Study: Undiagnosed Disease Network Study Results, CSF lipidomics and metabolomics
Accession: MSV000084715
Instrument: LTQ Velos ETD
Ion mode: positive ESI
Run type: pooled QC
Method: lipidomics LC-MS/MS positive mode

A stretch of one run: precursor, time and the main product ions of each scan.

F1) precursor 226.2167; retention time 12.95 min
Ion m/z   Relative
101.1155  34
141.1291  349
150.1388  268
155.1362  33
166.1496  642
167.1561  1000
169.1946  71
180.1128  99
184.2149  108
192.1162  35
208.2531  362

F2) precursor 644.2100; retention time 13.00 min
Ion m/z   Relative
223.0752  76
225.0152  55
355.0822  85
356.0836  38
357.1323  102
371.1653  137
372.1064  110
373.0638  253
445.0820  52
446.1225  47
447.0640  192
459.3833  34
559.3151  49
567.3882  36
578.9866  57
584.0033  39
594.1856  105
595.1513  1000
608.0288  34
609.1175  165
626.3885  65
627.4291  150

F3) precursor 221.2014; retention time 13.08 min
Ion m/z   Relative
108.9615  87
125.1570  43
151.0934  34
161.2082  122
162.1343  65
165.1931  82
175.1903  140
193.2184  136
203.1431  1000
204.2058  167

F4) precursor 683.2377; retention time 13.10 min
Ion m/z   Relative
395.3302  193
469.5059  203
495.3547  247
533.1317  217
551.1445  165
553.2469  362
563.1760  179
579.3268  185
595.3207  376
598.2416  584
607.6232  320
609.3304  502
620.5787  187
623.2516  824
625.3278  639
627.4086  162
638.8803  546
647.3353  316
664.2874  207
665.3467  1000
666.5333  229
674.3106  472

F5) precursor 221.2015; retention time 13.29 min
Ion m/z   Relative
113.0568  117
133.1401  41
137.1492  51
147.1751  38
161.0770  173
162.1825  50
163.1207  135
164.1819  62
165.1629  55
175.1765  279
179.1942  104
180.0591  31
193.2399  49
203.1380  1000
204.1865  248

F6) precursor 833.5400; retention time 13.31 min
Ion m/z   Relative
265.0925  145
283.3198  160
299.0128  1000
327.2571  325
355.0724  145
356.0972  132
401.1246  200
489.1210  709
507.2227  150
533.2631  564
563.1339  387
573.4211  146
581.1935  303
591.4904  217
607.2765  256
609.5079  259
625.2877  194
689.4138  650
775.5904  146
797.2351  148
815.3356  545
816.5372  389

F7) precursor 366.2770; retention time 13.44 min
Ion m/z   Relative
89.0072   46
120.9950  1000
211.1503  283
229.2292  165
348.2054  76

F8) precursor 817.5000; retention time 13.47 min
Ion m/z   Relative
282.9668  1000
535.4761  266
557.4609  287
575.4751  47

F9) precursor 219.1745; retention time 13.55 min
Ion m/z   Relative
97.0970   52
120.0509  43
123.0950  306
137.0231  36
149.1623  126
151.1925  40
157.1049  35
159.1884  465
160.0146  41
161.1968  236
163.1266  210
172.0889  61
173.1754  120
177.1081  497
177.9040  111
191.1463  296
201.2519  1000
203.2027  226

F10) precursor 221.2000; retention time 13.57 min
Ion m/z   Relative
85.0733   38
95.0378   57
106.9717  37
113.1544  33
124.9910  72
133.1466  64
145.1219  42
150.0806  38
161.1398  236
163.1142  281
165.1164  70
175.1354  276
177.1037  69
177.9771  34
179.2187  116
180.0477  53
193.2451  194
203.1525  1000
204.1066  126

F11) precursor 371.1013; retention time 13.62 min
Ion m/z   Relative
149.0448  36
266.9993  520
281.0518  92
285.0102  1000
299.0633  51
355.0703  828

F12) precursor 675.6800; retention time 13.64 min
Ion m/z   Relative
95.0472   47
135.1177  63
149.1342  50
253.7636  48
268.2627  60
303.3054  170
311.2387  57
321.3148  344
338.3419  1000
472.9488  57
564.3734  46
565.1736  56
568.3675  56
593.1299  67
